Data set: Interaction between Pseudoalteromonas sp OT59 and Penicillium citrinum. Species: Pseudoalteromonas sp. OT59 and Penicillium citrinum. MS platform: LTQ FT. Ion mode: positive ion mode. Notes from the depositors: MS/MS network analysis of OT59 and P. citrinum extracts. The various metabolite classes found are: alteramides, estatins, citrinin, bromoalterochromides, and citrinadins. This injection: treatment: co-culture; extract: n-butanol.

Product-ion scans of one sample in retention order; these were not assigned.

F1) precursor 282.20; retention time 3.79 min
266.1601  1.00
264.3125  0.55
254.1141  0.31
245.9626  0.17
236.2165  0.17
238.2144  0.15
254.9450  0.13
268.0051  0.13
273.2110  0.11
226.2117  0.11

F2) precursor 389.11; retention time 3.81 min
371.1602  1.00
353.2650  0.70
370.2391  0.60
352.3839  0.33
351.1849  0.33
343.2267  0.32
267.1719  0.31
360.1976  0.28
296.2938  0.26
345.2080  0.23

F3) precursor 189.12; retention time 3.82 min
171.0298  1.00
147.0722  0.53
161.0305  0.33
143.0395  0.33
84.9052  0.30
145.1539  0.29
129.0418  0.19
179.9351  0.17
146.1625  0.15
121.8338  0.13

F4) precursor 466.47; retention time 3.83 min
435.3919  1.00
417.4677  0.15
448.3838  0.11
447.4232  0.09
430.3903  0.07
420.3989  0.05
408.4160  0.05
451.3514  0.04
394.4069  0.04
419.4087  0.04

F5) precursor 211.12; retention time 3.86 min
183.1208  1.00
165.1081  0.49
193.0990  0.32
70.0580  0.23
155.1027  0.22
194.2092  0.16
181.1117  0.16
86.0541  0.13
167.1778  0.12
175.1372  0.10

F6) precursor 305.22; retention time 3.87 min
287.1609  1.00
259.1806  0.78
288.1575  0.78
260.1786  0.77
269.1251  0.73
256.3212  0.66
257.2425  0.62
296.1628  0.54
277.2478  0.49
273.1521  0.39

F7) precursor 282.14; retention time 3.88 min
266.1056  1.00
245.8909  0.57
237.2349  0.46
264.1660  0.42
277.2533  0.30
253.2001  0.29
238.1148  0.26
132.1297  0.26
255.1722  0.25
207.1199  0.23

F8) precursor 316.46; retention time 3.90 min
298.2896  1.00
287.3397  0.26
280.0930  0.22
273.1981  0.20
272.2545  0.17
270.2443  0.13
245.2668  0.11
204.9119  0.10
288.2461  0.08
206.0498  0.07

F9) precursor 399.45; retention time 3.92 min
363.2032  1.00
381.3006  1.00
382.1851  0.65
279.1098  0.65
295.3414  0.52
389.7181  0.51
352.9958  0.43
319.2769  0.38
325.2422  0.34
356.2361  0.30

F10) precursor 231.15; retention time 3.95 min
193.0965  1.00
213.0669  0.91
203.1584  0.84
163.1742  0.54
211.0821  0.50
195.0597  0.37
184.9748  0.31
187.0747  0.17
201.0991  0.15
175.1044  0.14

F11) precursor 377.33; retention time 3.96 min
359.3106  1.00
372.4025  0.62
309.2481  0.61
319.2479  0.46
243.3031  0.46
370.4584  0.37
341.0833  0.32
331.1562  0.28
194.2358  0.25
333.2801  0.20

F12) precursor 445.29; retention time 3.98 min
323.3393  1.00
340.9542  0.23
427.2879  0.21
426.2624  0.13
362.3008  0.12
409.2566  0.10
324.2861  0.09
161.0887  0.08
363.4494  0.07
399.2244  0.06

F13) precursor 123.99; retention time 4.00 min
96.0217  1.00
115.0828  0.68
109.0756  0.34
82.8977  0.27
95.0292  0.23
80.0636  0.19
109.8474  0.14
98.9795  0.13
67.0924  0.11
110.9743  0.07

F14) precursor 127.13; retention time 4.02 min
82.9975  1.00
99.0967  0.79
109.0130  0.61
56.9441  0.25
105.0094  0.14
95.9838  0.13
109.9285  0.12
59.0285  0.09
81.1138  0.09
96.8565  0.07

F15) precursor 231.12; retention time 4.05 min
203.1004  1.00
213.0611  0.95
163.1014  0.91
193.0950  0.80
211.0228  0.44
187.1340  0.39
185.1947  0.36
195.1474  0.30
175.1032  0.28
86.0503  0.24

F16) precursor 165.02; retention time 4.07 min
137.0707  1.00
123.1631  0.84
129.0471  0.74
102.9390  0.58
121.1141  0.47
118.9649  0.31
104.1237  0.21
93.0733  0.16
137.9539  0.15
107.0239  0.12

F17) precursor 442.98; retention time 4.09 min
323.3052  1.00
425.0266  0.75
320.3801  0.70
424.2493  0.64
433.3160  0.51
406.3647  0.46
407.2523  0.43
351.1695  0.42
327.0329  0.38
399.3336  0.36

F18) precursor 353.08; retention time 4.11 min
335.2134  1.00
295.0262  0.41
317.0607  0.39
306.2003  0.35
221.0050  0.24
224.0455  0.22
292.9598  0.21
282.3184  0.20
307.2767  0.19
225.1579  0.17

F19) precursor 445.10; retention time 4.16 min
323.3791  1.00
426.4000  0.33
362.3811  0.33
340.9667  0.26
427.4344  0.22
161.0830  0.14
363.2934  0.14
398.2807  0.13
408.3866  0.12
355.4244  0.11

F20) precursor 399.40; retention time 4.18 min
381.0465  1.00
363.1572  0.93
362.4124  0.61
307.3618  0.57
380.2661  0.49
279.2470  0.41
295.2633  0.39
283.1624  0.38
382.2011  0.37
356.2206  0.28

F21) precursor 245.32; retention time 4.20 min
227.0738  1.00
217.2379  0.48
212.1422  0.33
199.2110  0.26
236.0711  0.23
214.9330  0.22
196.9687  0.20
207.1265  0.18
120.0542  0.17
230.1227  0.15

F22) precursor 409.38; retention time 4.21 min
391.2140  1.00
380.1495  0.53
392.3809  0.43
381.3524  0.42
295.3518  0.41
373.1079  0.36
349.2790  0.28
294.3066  0.25
289.3361  0.21
374.3934  0.16

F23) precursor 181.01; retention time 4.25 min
163.0404  1.00
145.0253  0.85
153.0134  0.19
134.9384  0.14
126.9953  0.13
167.0936  0.12
157.9282  0.12
171.9970  0.11
136.9277  0.09
149.0034  0.08

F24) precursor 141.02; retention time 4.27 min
82.9119  1.00
80.9612  0.99
123.0180  0.75
103.9347  0.67
96.9116  0.30
95.0030  0.22
121.8635  0.19
129.0204  0.19
113.0694  0.17
85.0602  0.17

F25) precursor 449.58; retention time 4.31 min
431.3177  1.00
391.2617  0.68
440.7480  0.34
413.0092  0.28
421.4637  0.25
295.2546  0.23
392.3503  0.18
377.4227  0.14
381.2534  0.12
319.2649  0.11

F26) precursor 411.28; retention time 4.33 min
367.1792  1.00
375.0835  0.93
353.1356  0.64
392.9590  0.61
295.1952  0.37
351.2218  0.36
392.0260  0.26
318.9976  0.25
365.3136  0.21
317.1025  0.21

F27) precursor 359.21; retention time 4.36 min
341.1660  1.00
300.9824  0.89
291.2641  0.65
323.1710  0.59
330.9801  0.58
340.4045  0.57
299.2825  0.56
313.1976  0.45
315.2563  0.38
321.3827  0.23

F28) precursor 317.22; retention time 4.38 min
273.2363  1.00
281.0035  0.97
299.2447  0.88
279.1797  0.62
271.0682  0.48
106.0975  0.46
245.0976  0.33
289.1367  0.27
257.0566  0.16
259.2356  0.16

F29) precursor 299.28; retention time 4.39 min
271.1084  1.00
281.0429  0.91
263.1745  0.89
253.1384  0.82
283.2200  0.77
207.0306  0.61
255.0522  0.51
289.9335  0.50
211.1702  0.45
283.8613  0.40

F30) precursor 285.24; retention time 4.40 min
267.1069  1.00
257.2633  0.92
249.0451  0.81
239.1017  0.66
268.2439  0.53
255.0724  0.37
241.2262  0.29
223.0105  0.20
247.0480  0.20
227.2617  0.19

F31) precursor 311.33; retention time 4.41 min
265.1921  1.00
293.1868  0.60
283.0241  0.56
275.1272  0.27
302.0904  0.07
252.9626  0.06
267.1770  0.05
221.2567  0.05
279.2873  0.04
294.2894  0.04

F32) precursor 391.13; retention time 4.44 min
368.2407  1.00
372.4546  0.84
360.4052  0.78
376.8032  0.69
373.3163  0.62
332.8194  0.61
336.3557  0.42
355.1801  0.36
345.2176  0.34
353.1015  0.30

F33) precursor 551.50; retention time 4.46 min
304.2918  1.00
346.2899  0.69
247.2135  0.39
532.4445  0.36
443.3307  0.32
533.3596  0.29
301.2935  0.23
476.4102  0.20
434.4866  0.17
205.2169  0.16

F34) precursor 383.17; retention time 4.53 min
347.0156  1.00
351.1462  0.59
365.2160  0.47
324.9092  0.46
364.2668  0.44
337.2489  0.35
345.1988  0.34
374.0477  0.29
339.2102  0.28
373.2376  0.24

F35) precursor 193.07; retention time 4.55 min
175.1001  1.00
165.1361  0.48
147.1660  0.36
149.0894  0.20
157.1167  0.18
136.9923  0.15
150.0257  0.12
178.1258  0.11
123.0124  0.09
123.9172  0.06

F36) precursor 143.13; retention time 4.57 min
86.9795  1.00
125.0638  0.25
112.9654  0.16
84.9864  0.09
83.0022  0.07
105.0031  0.07
99.0075  0.06
115.1104  0.06
128.1705  0.04
100.9467  0.04

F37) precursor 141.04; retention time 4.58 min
80.9448  1.00
82.9900  0.98
122.8482  0.58
104.1025  0.54
56.9517  0.28
97.0837  0.17
132.1599  0.16
86.0785  0.15
84.9740  0.13
94.9500  0.13

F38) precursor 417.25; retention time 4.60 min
295.2880  1.00
381.0461  0.53
359.1067  0.46
373.3914  0.36
399.3883  0.30
371.1298  0.23
313.1745  0.23
161.0346  0.20
379.2237  0.17
296.2317  0.16

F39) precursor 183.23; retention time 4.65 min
165.0327  1.00
145.0107  0.62
155.0408  0.49
105.0463  0.46
163.0145  0.36
147.0513  0.33
138.9780  0.30
153.0372  0.25
127.0962  0.20
137.0128  0.16

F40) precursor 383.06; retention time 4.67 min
324.8015  1.00
364.2232  0.73
347.1553  0.54
365.2773  0.49
337.1447  0.39
322.9561  0.37
346.3168  0.33
351.1321  0.32
338.2706  0.32
344.1298  0.28

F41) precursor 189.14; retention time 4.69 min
147.1456  1.00
170.9941  0.84
143.0387  0.44
161.0137  0.42
145.0952  0.31
84.9187  0.25
132.8290  0.18
129.0070  0.17
159.0880  0.17
180.0197  0.16

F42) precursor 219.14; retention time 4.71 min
156.9727  1.00
201.0421  0.45
170.9775  0.42
159.0595  0.42
191.1234  0.34
183.1026  0.33
174.8627  0.23
173.0423  0.16
163.0889  0.13
203.0899  0.12

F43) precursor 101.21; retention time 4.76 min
82.9382  1.00
89.9462  0.20
81.0455  0.20
58.9754  0.15
68.9812  0.13
56.9186  0.11
72.9773  0.09
54.9594  0.08
87.1012  0.06
98.9566  0.05

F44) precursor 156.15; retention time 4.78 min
110.0267  1.00
147.1542  0.55
128.1349  0.49
57.0339  0.14
138.1173  0.14
124.9807  0.11
112.1143  0.11
126.1048  0.10
71.0443  0.07
111.1070  0.06

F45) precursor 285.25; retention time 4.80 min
267.1042  1.00
249.2184  0.84
227.0925  0.34
257.0054  0.33
225.0764  0.19
239.1527  0.17
275.9588  0.12
241.2513  0.12
258.0086  0.10
223.0770  0.10

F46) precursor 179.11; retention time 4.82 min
160.9872  1.00
150.9587  0.97
169.9449  0.78
133.0127  0.71
84.9663  0.36
135.0740  0.34
143.0735  0.32
137.1019  0.29
119.1256  0.24
161.9984  0.24

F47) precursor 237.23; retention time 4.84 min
191.0387  1.00
209.1230  0.57
219.1107  0.55
166.1768  0.24
146.1604  0.20
193.1256  0.18
220.2027  0.16
222.1570  0.16
228.1658  0.12
201.1381  0.11

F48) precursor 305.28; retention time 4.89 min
287.1478  1.00
256.2759  0.97
288.1859  0.96
259.1280  0.94
260.1478  0.72
289.8567  0.59
269.2085  0.53
277.0475  0.50
257.1993  0.45
261.2011  0.42

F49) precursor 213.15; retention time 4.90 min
199.1169  1.00
195.0484  0.58
169.0991  0.47
84.8770  0.31
167.1315  0.26
177.1866  0.22
186.2278  0.16
157.0904  0.12
159.1555  0.09
158.0570  0.09

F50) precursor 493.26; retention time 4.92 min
474.3998  1.00
475.3160  0.79
465.2586  0.55
457.1799  0.44
376.7731  0.40
434.7083  0.31
449.3111  0.31
448.3283  0.30
484.4074  0.28
374.9756  0.25

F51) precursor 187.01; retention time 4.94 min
168.9413  1.00
151.0842  0.35
159.0836  0.26
160.0299  0.12
143.0603  0.12
145.1821  0.11
131.1019  0.09
141.0597  0.05
169.8284  0.04
154.9830  0.04

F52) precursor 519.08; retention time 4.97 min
500.4034  1.00
472.3374  0.50
501.4041  0.45
482.2090  0.42
483.1151  0.41
461.0916  0.26
473.4015  0.24
402.9088  0.23
438.4048  0.20
459.2739  0.19

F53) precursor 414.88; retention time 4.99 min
396.2764  1.00
357.0607  0.86
327.1345  0.80
397.0362  0.68
379.2072  0.53
386.3370  0.44
355.0912  0.43
353.3738  0.40
367.3438  0.26
378.0324  0.26

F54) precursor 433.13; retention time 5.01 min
375.2472  1.00
397.1652  0.70
414.2677  0.59
374.3150  0.56
415.2199  0.56
387.2658  0.48
389.2354  0.45
317.1585  0.30
323.3218  0.30
404.4005  0.29

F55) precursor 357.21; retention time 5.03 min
313.3023  1.00
339.2558  0.93
311.1761  0.84
321.2325  0.73
338.4165  0.59
348.4036  0.56
277.2282  0.52
274.9564  0.51
310.2639  0.41
331.1193  0.39

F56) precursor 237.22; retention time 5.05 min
191.0940  1.00
219.0652  0.65
209.0999  0.46
146.1511  0.27
166.0325  0.24
220.0974  0.23
193.2260  0.13
228.0949  0.11
222.0521  0.10
206.8815  0.08

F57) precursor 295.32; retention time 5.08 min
251.1020  1.00
238.1148  0.84
249.2739  0.64
237.1673  0.52
193.1518  0.49
277.1462  0.43
267.2064  0.42
247.2124  0.31
221.1357  0.30
179.1870  0.28

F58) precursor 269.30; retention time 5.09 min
137.0373  1.00
136.0216  0.82
251.1438  0.57
223.2076  0.34
239.1142  0.21
240.9475  0.19
233.2115  0.07
156.0384  0.05
237.2463  0.05
209.1040  0.05

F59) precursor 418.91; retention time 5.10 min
382.8751  1.00
358.9998  0.96
361.0563  0.91
401.2353  0.68
400.3244  0.66
332.8547  0.44
360.3520  0.41
303.1204  0.35
389.1103  0.31
362.3930  0.30

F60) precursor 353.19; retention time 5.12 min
335.2465  1.00
309.1576  0.43
294.9366  0.40
317.2983  0.28
307.2896  0.27
292.9420  0.18
221.2004  0.17
325.3005  0.15
315.1494  0.14
321.2204  0.13

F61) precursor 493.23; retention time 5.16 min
474.3915  1.00
475.4023  0.88
435.1296  0.57
465.4342  0.57
457.2073  0.56
374.8297  0.51
377.0345  0.48
449.3559  0.38
456.1488  0.34
447.2949  0.33

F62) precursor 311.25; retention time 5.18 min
265.1552  1.00
283.0339  0.53
293.2342  0.48
275.1986  0.30
267.1343  0.07
221.1260  0.07
300.7970  0.06
253.0152  0.06
302.0197  0.04
266.3203  0.04

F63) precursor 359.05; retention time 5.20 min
340.1403  1.00
322.3416  0.62
291.2401  0.60
301.0897  0.59
341.1852  0.52
313.1321  0.49
315.1650  0.49
312.2049  0.48
314.2553  0.42
349.1931  0.41

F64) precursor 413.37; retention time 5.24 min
395.0382  1.00
338.4030  0.69
377.1890  0.63
337.3489  0.61
369.1120  0.60
355.2115  0.34
393.8183  0.29
404.3584  0.27
352.9405  0.26
374.8275  0.25

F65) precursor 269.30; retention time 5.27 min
137.0403  1.00
136.0790  0.77
251.1436  0.49
223.0857  0.35
238.9726  0.15
240.9942  0.13
260.0553  0.07
225.1790  0.06
156.0537  0.05
237.2027  0.05

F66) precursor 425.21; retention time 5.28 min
290.3253  1.00
406.4912  0.59
366.7565  0.53
308.8329  0.40
378.3872  0.39
295.3350  0.29
407.4804  0.28
364.9167  0.28
351.3581  0.21
381.3813  0.21

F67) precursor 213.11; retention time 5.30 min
195.1748  1.00
185.0894  0.99
168.9997  0.61
84.9007  0.44
167.0770  0.38
177.1951  0.33
199.0119  0.27
183.1158  0.16
157.1403  0.13
171.1429  0.12

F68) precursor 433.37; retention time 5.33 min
375.3904  1.00
397.0692  0.81
323.3639  0.64
415.4592  0.53
387.3586  0.52
364.2593  0.43
240.2915  0.40
376.3104  0.31
389.4041  0.30
395.0670  0.29

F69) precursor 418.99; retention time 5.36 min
361.0497  1.00
296.2877  0.64
401.2063  0.62
400.3493  0.54
383.2483  0.49
374.2266  0.48
373.2714  0.42
390.9336  0.37
382.1848  0.36
323.3563  0.32

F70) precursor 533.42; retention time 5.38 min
515.4208  1.00
489.5012  0.34
497.2681  0.11
514.4518  0.10
504.3978  0.06
474.8365  0.06
494.9830  0.04
496.4764  0.04
487.3903  0.04
486.5832  0.04

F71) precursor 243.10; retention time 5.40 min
225.0497  1.00
205.0965  0.76
207.0397  0.53
197.0559  0.42
223.1279  0.38
226.1888  0.35
199.1000  0.34
215.1123  0.19
183.0006  0.12
213.1149  0.11

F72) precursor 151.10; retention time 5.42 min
133.0220  1.00
115.0612  0.27
123.0974  0.27
107.0459  0.17
109.0894  0.15
142.1365  0.11
79.0269  0.09
95.0737  0.08
134.9939  0.06
56.9161  0.05

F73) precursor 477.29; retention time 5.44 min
418.7946  1.00
459.3529  0.85
440.9119  0.71
221.1039  0.63
458.3953  0.61
433.3823  0.57
361.0262  0.36
431.2056  0.31
439.1380  0.24
416.8757  0.23

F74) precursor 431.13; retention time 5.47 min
342.1639  1.00
373.0759  0.78
395.2216  0.71
315.0240  0.55
308.3578  0.46
341.1222  0.44
374.3387  0.40
359.9750  0.38
359.3087  0.38
413.4159  0.38

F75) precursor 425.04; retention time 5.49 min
366.7599  1.00
290.2875  0.95
308.8832  0.70
406.4623  0.49
364.8846  0.47
381.4507  0.29
407.4199  0.29
351.4277  0.29
313.0754  0.27
306.8138  0.25

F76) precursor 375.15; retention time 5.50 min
258.9778  1.00
256.8867  0.96
316.8863  0.91
339.0732  0.76
356.2596  0.58
357.1949  0.57
337.1059  0.38
314.9280  0.20
318.1469  0.20
331.2808  0.19

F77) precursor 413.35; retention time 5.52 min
395.0608  1.00
376.8913  0.77
355.0456  0.61
352.9785  0.32
375.1409  0.31
369.2885  0.24
338.4097  0.22
326.8069  0.21
403.9649  0.18
319.2584  0.18

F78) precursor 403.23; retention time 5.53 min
384.3444  1.00
385.2622  0.59
320.3256  0.46
283.3254  0.44
367.1854  0.43
280.3298  0.34
366.1465  0.34
221.1674  0.28
271.2151  0.28
343.0736  0.26

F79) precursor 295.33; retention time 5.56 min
251.1327  1.00
238.1495  0.87
237.1539  0.52
249.1551  0.42
267.0470  0.37
277.0761  0.36
193.1767  0.32
221.1964  0.25
247.1747  0.23
179.0858  0.17

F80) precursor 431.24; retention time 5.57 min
412.3593  1.00
395.0719  0.62
413.3425  0.56
402.3488  0.43
373.3367  0.36
371.0519  0.31
374.2487  0.30
342.2214  0.28
326.2048  0.24
372.7102  0.21

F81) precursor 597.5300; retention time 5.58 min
538.7094  1.00
565.6156  0.69
578.3664  0.68
560.4332  0.62
480.8304  0.59
536.8306  0.52
521.3369  0.39
561.5024  0.37
539.5125  0.36
478.7769  0.29

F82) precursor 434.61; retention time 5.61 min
377.0883  1.00
416.3987  0.56
376.2159  0.54
399.0641  0.54
417.3353  0.45
390.3210  0.44
375.0200  0.43
406.2300  0.39
398.3060  0.38
374.1105  0.36

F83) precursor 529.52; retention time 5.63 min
492.7831  1.00
501.4181  0.98
511.4628  0.85
470.9756  0.84
510.5117  0.75
412.8631  0.64
411.0424  0.60
469.2755  0.51
514.3790  0.45
485.3681  0.39

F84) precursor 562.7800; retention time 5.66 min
544.4083  1.00
431.2793  0.40
526.4073  0.31
545.5367  0.17
516.3558  0.12
504.8903  0.09
446.8143  0.08
534.7067  0.07
403.4320  0.07
533.6649  0.06

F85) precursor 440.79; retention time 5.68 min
324.9192  1.00
383.0541  0.96
422.2916  0.94
405.1032  0.79
404.1515  0.74
403.0101  0.59
381.0024  0.56
423.3384  0.55
319.2404  0.53
382.2056  0.53

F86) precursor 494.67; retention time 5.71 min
466.3445  1.00
437.4738  0.93
476.4405  0.79
436.8145  0.60
458.2236  0.60
435.8016  0.52
395.4272  0.35
477.3896  0.35
475.7449  0.33
471.9326  0.31

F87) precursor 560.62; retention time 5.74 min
542.5051  1.00
515.3916  0.36
543.4140  0.24
516.3869  0.15
541.6799  0.10
532.8744  0.09
532.0153  0.07
533.8138  0.05
514.6871  0.04
524.4117  0.03

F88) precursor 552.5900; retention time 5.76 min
534.3555  1.00
533.4105  0.45
515.4816  0.28
305.3011  0.27
425.4269  0.27
516.3768  0.25
304.3640  0.24
347.2586  0.24
480.3900  0.19
346.2104  0.18

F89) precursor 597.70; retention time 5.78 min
566.5109  1.00
548.5292  0.90
449.4288  0.84
565.7578  0.34
431.4799  0.28
538.7527  0.16
480.7587  0.15
561.3026  0.14
579.4451  0.11
539.5162  0.10

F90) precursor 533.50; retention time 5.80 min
515.4291  1.00
489.5464  0.34
497.3842  0.10
504.4066  0.08
474.9230  0.06
514.3204  0.05
487.2800  0.04
417.0215  0.04
411.0614  0.04
459.3549  0.04

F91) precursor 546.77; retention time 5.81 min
327.2828  1.00
528.4302  0.18
377.4353  0.17
510.4328  0.14
488.8922  0.13
328.2654  0.12
430.9951  0.12
464.5237  0.11
502.4150  0.11
428.7428  0.10

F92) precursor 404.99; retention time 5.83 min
369.1017  1.00
387.2127  0.85
386.3352  0.71
368.3053  0.65
359.1067  0.39
289.1230  0.30
367.1609  0.30
306.1909  0.24
396.0774  0.23
395.1919  0.23

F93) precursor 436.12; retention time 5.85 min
417.2759  1.00
418.3220  0.38
378.1207  0.37
392.4522  0.37
320.1581  0.31
400.1645  0.28
363.2505  0.24
377.3265  0.23
391.3958  0.21
378.9401  0.16

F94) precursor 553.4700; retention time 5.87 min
534.3295  1.00
535.4039  0.49
494.8328  0.35
516.5182  0.32
436.7516  0.22
434.8568  0.21
495.5831  0.21
517.3510  0.20
492.9104  0.19
507.3334  0.16

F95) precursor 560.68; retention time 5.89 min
542.4737  1.00
543.4449  0.27
516.4200  0.14
541.8019  0.09
515.4938  0.08
532.5848  0.04
524.5149  0.03

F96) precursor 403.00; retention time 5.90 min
384.2962  1.00
366.1318  0.45
283.3473  0.41
345.0543  0.35
320.3245  0.34
366.9832  0.33
385.3480  0.30
343.0419  0.25
393.3446  0.22
356.3555  0.20

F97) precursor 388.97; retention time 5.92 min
370.3064  1.00
371.2214  0.92
353.2052  0.87
352.3065  0.54
331.0358  0.41
379.2548  0.36
350.9788  0.33
328.2205  0.30
270.9783  0.30
272.9840  0.30

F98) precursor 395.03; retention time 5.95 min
377.3059  1.00
359.0086  0.94
376.3010  0.66
351.2528  0.42
366.2469  0.33
357.0668  0.32
294.2838  0.29
348.2962  0.29
358.2301  0.28
336.9485  0.24

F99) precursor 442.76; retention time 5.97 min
384.9507  1.00
425.2814  0.98
407.1068  0.66
320.3367  0.52
399.4566  0.50
398.4128  0.47
327.0583  0.42
324.7516  0.41
406.1279  0.40
433.4630  0.35

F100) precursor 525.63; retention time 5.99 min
506.4418  1.00
489.0195  0.98
507.4139  0.96
408.9341  0.89
466.9539  0.82
479.3217  0.53
481.3509  0.41
464.7603  0.40
406.9799  0.39
493.3373  0.34

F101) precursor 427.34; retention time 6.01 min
369.0292  1.00
409.0357  0.57
391.1586  0.48
366.8787  0.47
310.8434  0.43
308.8200  0.38
323.3778  0.20
398.3849  0.17
383.3505  0.16
388.8919  0.15

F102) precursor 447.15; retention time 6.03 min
429.2684  1.00
324.3378  0.61
411.1652  0.59
388.9913  0.52
428.3011  0.40
328.8689  0.28
331.0570  0.24
341.8489  0.21
410.4424  0.16
387.0671  0.16

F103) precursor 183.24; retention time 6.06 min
165.0154  1.00
145.0742  0.76
105.0288  0.66
147.0742  0.64
163.0287  0.56
155.1642  0.54
153.0185  0.36
137.0552  0.31
56.9082  0.22
126.8537  0.18

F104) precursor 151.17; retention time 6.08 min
133.0106  1.00
115.0257  0.24
123.1314  0.20
106.9932  0.18
109.0928  0.14
142.1233  0.10
95.1036  0.09
88.9966  0.06
92.9616  0.06
78.9568  0.05

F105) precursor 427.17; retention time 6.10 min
368.8814  1.00
390.9716  0.44
310.7762  0.43
323.2535  0.35
308.8923  0.31
366.9351  0.29
409.1878  0.24
408.4252  0.20
383.3393  0.16
399.2531  0.15

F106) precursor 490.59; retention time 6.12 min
471.4705  1.00
472.4543  0.51
414.4889  0.33
454.2133  0.22
432.8741  0.14
453.3046  0.12
432.0206  0.11
452.1895  0.08
415.4122  0.08
430.9854  0.06

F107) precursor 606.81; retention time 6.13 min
560.4808  1.00
588.3106  0.94
490.7655  0.63
578.2505  0.63
570.4841  0.60
548.5913  0.48
488.5670  0.47
547.8560  0.32
546.6631  0.24
569.8339  0.24

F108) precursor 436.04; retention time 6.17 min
417.3880  1.00
377.1691  0.44
399.1067  0.33
378.2484  0.31
323.3715  0.27
391.3273  0.20
389.2198  0.19
397.1571  0.17
307.2866  0.17
400.1115  0.16

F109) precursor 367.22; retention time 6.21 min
308.8758  1.00
349.2768  0.57
348.2399  0.24
307.0598  0.19
203.0859  0.10
331.2837  0.09
204.1284  0.09
321.2316  0.07
357.4008  0.07
320.1896  0.07

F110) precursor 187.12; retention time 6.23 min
168.9711  1.00
159.1481  0.36
151.1244  0.30
143.0697  0.27
154.9538  0.14
145.0747  0.13
131.1086  0.12
141.0911  0.10
177.9961  0.10
126.8909  0.09

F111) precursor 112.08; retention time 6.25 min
103.0216  1.00
93.9966  0.14
89.9968  0.13
81.0278  0.12
95.0631  0.12
103.9121  0.06
70.0259  0.06
98.9225  0.03
106.0679  0.03
67.9940  0.03

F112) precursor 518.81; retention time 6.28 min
500.4279  1.00
482.2029  0.79
501.3904  0.48
265.2512  0.33
432.9852  0.31
460.4659  0.29
472.2933  0.27
499.7294  0.26
483.3494  0.25
461.2772  0.25

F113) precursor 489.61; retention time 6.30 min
470.4405  1.00
413.4568  0.45
471.4338  0.40
414.4457  0.14
453.3087  0.09
452.4255  0.09
367.1077  0.04
434.4538  0.03

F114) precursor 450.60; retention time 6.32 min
440.9920  1.00
432.3804  0.49
419.2521  0.24
392.3444  0.23
393.3463  0.23
406.4738  0.20
414.2180  0.16
422.3434  0.12
404.2831  0.10
364.9660  0.10

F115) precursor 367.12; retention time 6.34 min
308.8278  1.00
349.2812  0.62
348.2557  0.45
306.2518  0.24
203.1262  0.20
306.9335  0.19
204.1852  0.19
320.3152  0.14
185.1196  0.09
284.3207  0.08

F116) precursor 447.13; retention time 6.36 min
429.3578  1.00
324.4006  0.81
411.1931  0.75
428.3021  0.63
389.0736  0.52
323.6906  0.43
410.3626  0.24
342.1543  0.21
329.1883  0.21
330.8430  0.17

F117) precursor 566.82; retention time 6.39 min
548.4662  1.00
530.3000  0.73
450.8190  0.67
508.1794  0.50
549.2550  0.50
449.3149  0.45
531.3396  0.43
448.3028  0.38
508.9673  0.37
547.7450  0.36

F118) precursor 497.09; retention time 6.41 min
478.4305  1.00
439.1130  0.63
438.3425  0.61
461.1867  0.41
479.3827  0.40
381.0878  0.35
365.2903  0.32
460.2693  0.30
465.4525  0.27
452.4517  0.26
